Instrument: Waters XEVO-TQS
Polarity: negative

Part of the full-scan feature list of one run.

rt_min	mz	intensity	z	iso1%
6.56	183.054	6.7e6	-	-
6.56	456.270	6.1e6	-	-
6.56	183.182	5.8e6	-	-
6.56	182.606	5.7e6	-	-
6.56	456.205	5.4e6	-	-
6.56	336.860	5.3e6	-	-
6.56	392.948	5.0e6	-	-
6.56	182.542	4.0e6	-	-
6.59	410.299	8.5e6	-	-
6.59	454.541	8.4e6	-	-
6.59	410.171	7.3e6	-	-
6.59	393.204	5.6e6	-	-
6.66	253.940	1.0e7	-	-
6.66	392.884	6.9e6	-	-
6.66	182.670	4.1e6	-	-
6.73	134.322	9.9e6	-	-
6.73	137.011	9.9e6	-	-
6.73	249.714	3.3e6	-	-
6.76	226.342	2.7e6	-	-
6.80	469.395	9.6e6	-	-
6.80	406.970	8.6e6	-	-
6.80	468.690	8.6e6	-	-
6.80	469.459	5.7e6	-	-
6.80	235.243	5.6e6	-	-
6.83	469.138	1.0e7	-	-
6.83	468.946	9.6e6	-	-
6.83	159.681	9.3e6	-	-
6.83	469.330	9.1e6	-	-
6.83	468.882	9.1e6	-	-
6.83	469.010	8.9e6	-	-
6.83	236.972	8.2e6	-	-
6.83	468.626	5.9e6	-	-
6.83	161.986	5.2e6	-	-
6.83	162.050	4.3e6	-	-
6.83	161.474	4.0e6	-	-
6.83	297.610	3.2e6	-	-
6.83	247.345	3.1e6	-	-
6.87	161.858	5.0e6	-	-
6.87	161.602	4.5e6	-	-
6.87	161.794	4.4e6	-	-
6.87	161.730	4.2e6	-	-
6.87	162.178	3.0e6	-	-
6.90	236.844	9.6e6	-	-
6.90	236.908	9.0e6	-	-
6.90	159.745	8.8e6	-	-
6.90	237.100	6.0e6	-	-
6.90	161.538	5.5e6	-	-
6.90	236.267	5.0e6	-	-
6.90	232.169	3.8e6	-	-
6.90	162.114	3.4e6	-	-
6.90	313.297	3.1e6	-	-
6.93	233.258	5.7e6	-	-
6.93	312.977	5.1e6	-	-
6.93	276.672	3.5e6	-	-
6.93	259.959	2.9e6	-	-
6.97	226.278	3.4e6	-	-
7.00	253.748	1.0e7	-	-
7.00	276.608	3.5e6	-	-
7.04	353.443	9.4e6	-	-
7.04	353.507	9.3e6	-	-
7.04	353.187	8.8e6	-	-
7.04	353.379	7.9e6	-	-
7.04	352.995	7.5e6	-	-
7.04	352.931	7.2e6	-	-
7.04	236.459	6.6e6	-	-
7.04	353.571	5.9e6	-	-
7.04	353.635	4.3e6	-	-
7.04	190.739	4.0e6	-	-
7.04	190.803	3.0e6	-	-
7.04	276.544	2.8e6	-	-
7.04	322.453	2.1e6	-	-
7.07	253.940	9.5e6	-	-
7.07	259.511	2.8e6	-	-
7.07	310.416	2.5e6	-	-
7.07	191.123	2.4e6	-	-
7.07	61.891	2.3e6	-	-
7.10	230.248	7.7e6	-	-
7.10	190.931	3.8e6	-	-
7.10	191.059	3.7e6	-	-
7.10	147.322	3.4e6	-	-
7.10	259.575	3.3e6	-	-
7.10	322.774	3.0e6	-	-
7.14	190.611	2.3e6	-	-
7.17	237.228	3.3e6	-	-
7.17	322.966	3.1e6	-	-
7.21	182.670	3.0e6	-	-
7.21	158.336	2.7e6	-	-
7.21	190.547	2.4e6	-	-
7.21	313.361	2.4e6	-	-
7.24	227.175	4.5e6	-	-
7.24	227.239	2.8e6	-	-
7.27	183.182	2.5e6	-	-
7.31	190.675	3.4e6	-	-
7.31	280.706	2.9e6	-	-
7.31	283.139	1.7e6	-	-
7.34	191.187	1.9e6	-	-
7.38	61.955	2.9e6	-	-
7.44	310.480	3.4e6	-	-
7.44	280.578	2.5e6	-	-
7.44	327.448	2.0e6	-	-
7.48	258.102	8.3e6	-	-
7.48	299.339	4.7e6	-	-
7.48	312.721	4.3e6	-	-
7.48	259.319	3.2e6	-	-
7.48	260.023	3.1e6	-	-
7.51	254.068	8.5e6	-	-
7.51	278.208	2.8e6	-	-
7.51	345.760	2.5e6	-	-
7.51	298.122	2.1e6	-	-
7.55	278.657	5.4e6	-	-
7.55	190.867	4.0e6	-	-
7.55	258.231	3.4e6	-	-
7.55	347.617	2.2e6	-	-
7.55	255.157	2.1e6	-	-
7.55	260.088	1.9e6	-	-
7.58	253.428	8.6e6	-	-
7.58	253.236	4.9e6	-	-
7.61	253.364	1.0e7	-	-
7.61	253.812	1.0e7	-	-
7.61	254.004	9.0e6	-	-
7.61	253.492	8.9e6	-	-
7.61	345.824	2.5e6	-	-
7.65	182.542	3.4e6	-	-
7.65	278.273	2.9e6	-	-
7.68	312.849	4.7e6	-	-
7.68	160.257	3.7e6	-	-
7.68	280.898	3.3e6	-	-
7.68	259.511	3.2e6	-	-
7.71	254.197	5.2e6	-	-
7.71	280.642	2.8e6	-	-
7.75	279.105	5.1e6	-	-
7.75	327.256	3.1e6	-	-
7.78	136.563	9.7e6	-	-
7.78	278.465	5.1e6	-	-
7.78	312.913	3.9e6	-	-
7.82	377.518	6.2e6	-	-
7.82	231.209	4.5e6	-	-
7.82	322.582	3.5e6	-	-
7.82	327.320	3.5e6	-	-
7.82	225.254	2.7e6	-	-
7.85	376.877	7.9e6	-	-
7.85	254.132	7.4e6	-	-
7.85	212.703	3.9e6	-	-
7.85	297.674	3.6e6	-	-
7.88	377.198	6.8e6	-	-
7.88	159.425	5.1e6	-	-
7.88	247.281	4.2e6	-	-
7.88	310.480	2.5e6	-	-
7.92	347.873	3.8e6	-	-
7.95	347.745	4.2e6	-	-
7.95	299.467	4.1e6	-	-
7.95	322.517	4.0e6	-	-
7.99	377.326	7.6e6	-	-
7.99	376.942	6.4e6	-	-
7.99	312.785	4.7e6	-	-
8.02	133.233	9.8e6	-	-
8.02	258.038	7.0e6	-	-
8.02	253.300	6.1e6	-	-
8.02	376.813	5.2e6	-	-
8.02	327.256	3.5e6	-	-
8.05	136.755	1.0e7	-	-
8.05	257.718	1.0e7	-	-
8.05	257.974	1.0e7	-	-
8.05	257.334	1.0e7	-	-
8.05	253.620	1.0e7	-	-
8.05	137.075	9.9e6	-	-
8.05	253.684	9.8e6	-	-
8.05	324.502	8.6e6	-	-
8.05	276.800	8.1e6	-	-
8.05	137.139	7.8e6	-	-
8.05	278.849	7.7e6	-	-
8.05	136.435	7.4e6	-	-
8.05	324.310	7.4e6	-	-
8.05	276.544	7.1e6	-	-
8.05	276.864	7.0e6	-	-
8.05	322.646	6.8e6	-	-
8.05	278.785	6.7e6	-	-
8.05	278.913	6.7e6	-	-
8.05	276.608	6.5e6	-	-
8.05	377.390	6.4e6	-	-
8.05	278.977	6.4e6	-	-
8.05	136.371	6.3e6	-	-
8.05	278.401	6.2e6	-	-
8.05	276.992	6.1e6	-	-
8.05	135.282	5.8e6	-	-
8.05	276.416	5.7e6	-	-
8.05	324.182	5.7e6	-	-
8.05	377.582	5.5e6	-	-
8.05	377.646	5.5e6	-	-
8.05	324.246	5.4e6	-	-
8.05	279.041	5.4e6	-	-
8.05	313.297	5.3e6	-	-
8.05	137.204	5.3e6	-	-
8.05	278.337	5.2e6	-	-
8.05	347.489	5.2e6	-	-
8.05	324.438	5.1e6	-	-
8.05	276.672	4.9e6	-	-
8.05	324.374	4.8e6	-	-
8.05	276.352	4.5e6	-	-
8.05	276.928	4.3e6	-	-
8.05	345.504	4.2e6	-	-
8.09	377.070	6.8e6	-	-
8.09	278.529	5.4e6	-	-
8.09	377.966	4.4e6	-	-
8.12	377.262	1.0e7	-	-
8.12	377.454	7.2e6	-	-
8.12	377.134	7.1e6	-	-
8.12	376.749	4.8e6	-	-
8.12	259.831	3.9e6	-	-
8.16	280.642	7.0e6	-	-
8.16	278.593	6.7e6	-	-
8.16	347.425	3.7e6	-	-
8.16	347.617	3.4e6	-	-
8.19	212.767	5.2e6	-	-
8.26	212.639	6.3e6	-	-
8.26	168.390	5.1e6	-	-
8.29	180.301	9.6e6	-	-
8.29	159.553	7.3e6	-	-
8.29	160.065	7.2e6	-	-
8.29	181.325	7.1e6	-	-
8.33	182.862	7.4e6	-	-
8.36	379.054	6.2e6	-	-
8.36	183.182	5.0e6	-	-
8.36	212.575	4.8e6	-	-
8.39	212.895	6.9e6	-	-
8.39	392.884	6.1e6	-	-
8.43	160.001	9.2e6	-	-
8.43	213.151	6.5e6	-	-
8.43	392.820	5.0e6	-	-
8.46	159.937	8.2e6	-	-
8.50	461.712	1.0e7	-	-
8.50	341.342	9.8e6	-	-
8.50	340.894	9.3e6	-	-
8.50	160.129	7.0e6	-	-
8.50	182.734	6.6e6	-	-
8.53	224.357	1.0e7	-	-
8.53	340.958	1.0e7	-	-
8.53	225.125	9.4e6	-	-
8.53	341.086	9.4e6	-	-
8.53	341.406	9.3e6	-	-
8.53	226.598	9.1e6	-	-
8.53	226.982	8.9e6	-	-
8.53	159.873	8.8e6	-	-
8.53	226.470	8.8e6	-	-
8.53	393.140	8.8e6	-	-
8.53	158.272	7.9e6	-	-
8.53	226.342	7.4e6	-	-
8.53	225.189	7.0e6	-	-
8.53	224.293	6.6e6	-	-
8.56	182.606	6.3e6	-	-
8.60	182.862	9.0e6	-	-
8.60	226.406	8.6e6	-	-
8.60	396.470	8.5e6	-	-
8.60	393.204	7.8e6	-	-
8.60	183.118	6.8e6	-	-
8.63	182.926	8.6e6	-	-
8.63	393.332	7.6e6	-	-
8.63	491.547	6.9e6	-	-
8.67	410.491	1.0e7	-	-
8.67	341.022	9.2e6	-	-
8.67	409.595	9.1e6	-	-
8.70	327.448	1.0e7	-	-
8.70	645.135	9.7e6	-	-
8.70	424.065	9.6e6	-	-
8.70	424.001	9.0e6	-	-
8.70	250.162	8.5e6	-	-
8.70	182.990	6.4e6	-	-
8.73	424.257	9.2e6	-	-
8.73	393.076	8.1e6	-	-
8.73	423.809	7.5e6	-	-
8.73	127.149	7.2e6	-	-
8.73	392.820	7.1e6	-	-
8.77	62.339	9.2e6	-	-
8.77	491.483	8.4e6	-	-
8.77	392.948	7.7e6	-	-
8.77	424.449	6.4e6	-	-
8.80	136.243	8.4e6	-	-
8.80	491.163	8.3e6	-	-
8.80	213.023	8.0e6	-	-
8.80	126.765	7.6e6	-	-
8.84	491.099	9.3e6	-	-
8.84	423.937	9.2e6	-	-
8.84	393.012	9.0e6	-	-
8.84	491.291	8.4e6	-	-
8.84	126.957	7.3e6	-	-
8.84	490.970	7.2e6	-	-
8.84	213.151	7.1e6	-	-
8.84	379.118	6.7e6	-	-
8.84	423.681	6.5e6	-	-
8.87	312.721	1.0e7	-	-
8.87	312.849	1.0e7	-	-
8.87	340.702	9.7e6	-	-
8.87	61.443	9.2e6	-	-
8.87	340.766	8.7e6	-	-
8.87	424.193	8.7e6	-	-
8.87	491.419	8.5e6	-	-
8.87	135.539	8.3e6	-	-
8.87	491.035	6.4e6	-	-
8.90	250.098	9.1e6	-	-
8.90	297.802	9.0e6	-	-
8.90	135.603	8.3e6	-	-
8.90	708.642	7.9e6	-	-
8.90	213.087	7.7e6	-	-
8.90	127.085	7.6e6	-	-
8.90	393.396	7.3e6	-	-
8.90	316.371	7.0e6	-	-
8.90	692.957	6.8e6	-	-
8.90	212.831	6.8e6	-	-
8.90	317.075	6.3e6	-	-
8.94	313.361	9.5e6	-	-
8.94	424.385	8.4e6	-	-
8.94	313.489	8.1e6	-	-
8.94	392.884	7.9e6	-	-
8.94	424.321	7.9e6	-	-
8.94	423.745	7.7e6	-	-
8.94	393.268	7.5e6	-	-
8.94	249.266	6.9e6	-	-
8.94	379.182	6.4e6	-	-
8.94	298.506	6.4e6	-	-
8.94	378.862	6.2e6	-	-
8.94	646.479	6.1e6	-	-
8.97	424.129	9.3e6	-	-
8.97	297.866	9.2e6	-	-
8.97	645.711	9.1e6	-	-
8.97	298.442	8.2e6	-	-
8.97	327.576	7.9e6	-	-
8.97	120.041	5.8e6	-	-
9.01	409.659	9.8e6	-	-
9.01	298.186	9.6e6	-	-
9.01	297.994	9.5e6	-	-
9.01	341.278	9.4e6	-	-
9.01	708.514	9.2e6	-	-
9.01	146.553	8.6e6	-	-
9.01	708.258	8.2e6	-	-
9.01	708.706	7.9e6	-	-
9.01	709.154	7.2e6	-	-
9.01	126.637	6.9e6	-	-
9.01	646.543	6.6e6	-	-
9.01	212.767	6.3e6	-	-
9.04	298.378	1.0e7	-	-
9.04	312.913	1.0e7	-	-
9.04	395.701	9.9e6	-	-
9.04	645.071	9.9e6	-	-
9.04	645.903	9.3e6	-	-
9.04	708.450	9.3e6	-	-
9.04	708.578	9.2e6	-	-
9.04	708.130	9.1e6	-	-
9.04	126.701	9.0e6	-	-
9.04	645.775	8.8e6	-	-
9.04	708.962	8.5e6	-	-
9.04	708.770	7.9e6	-	-
9.04	126.893	7.7e6	-	-
9.04	708.002	7.5e6	-	-
9.04	126.829	6.8e6	-	-
9.04	709.090	6.5e6	-	-
9.07	708.386	9.5e6	-	-
9.07	395.637	8.3e6	-	-
9.07	645.967	8.0e6	-	-
9.07	127.021	6.6e6	-	-
9.11	708.194	1.0e7	-	-
9.11	313.425	8.9e6	-	-
9.11	708.066	8.4e6	-	-
9.11	146.489	8.1e6	-	-
9.11	709.410	7.0e6	-	-
9.11	646.031	6.7e6	-	-
9.11	341.470	6.2e6	-	-
9.11	227.046	5.5e6	-	-
9.14	645.647	9.9e6	-	-
9.14	700.832	9.6e6	-	-
9.14	701.088	9.1e6	-	-
9.14	491.227	8.7e6	-	-
9.14	745.197	8.4e6	-	-
9.14	700.960	8.0e6	-	-
9.14	701.216	7.2e6	-	-
9.14	646.351	6.3e6	-	-
9.18	645.199	1.0e7	-	-
9.18	692.381	9.9e6	-	-
9.18	692.701	9.7e6	-	-
9.18	692.765	9.3e6	-	-
9.18	646.415	8.9e6	-	-
9.18	745.133	8.7e6	-	-
9.18	491.355	8.5e6	-	-
9.18	701.024	8.5e6	-	-
9.18	690.909	8.2e6	-	-
9.18	763.314	8.1e6	-	-
9.18	645.839	8.1e6	-	-
9.28	224.421	8.0e6	-	-
9.28	224.357	7.7e6	-	-
9.28	226.918	7.1e6	-	-
9.28	157.312	6.2e6	-	-
9.28	225.189	4.6e6	-	-
9.31	133.233	9.9e6	-	-
9.31	136.819	9.5e6	-	-
9.31	132.337	9.5e6	-	-
9.31	225.125	8.7e6	-	-
9.31	136.563	7.8e6	-	-
9.31	255.861	7.7e6	-	-
9.31	136.755	7.5e6	-	-
9.31	136.627	7.5e6	-	-
9.31	137.075	7.2e6	-	-
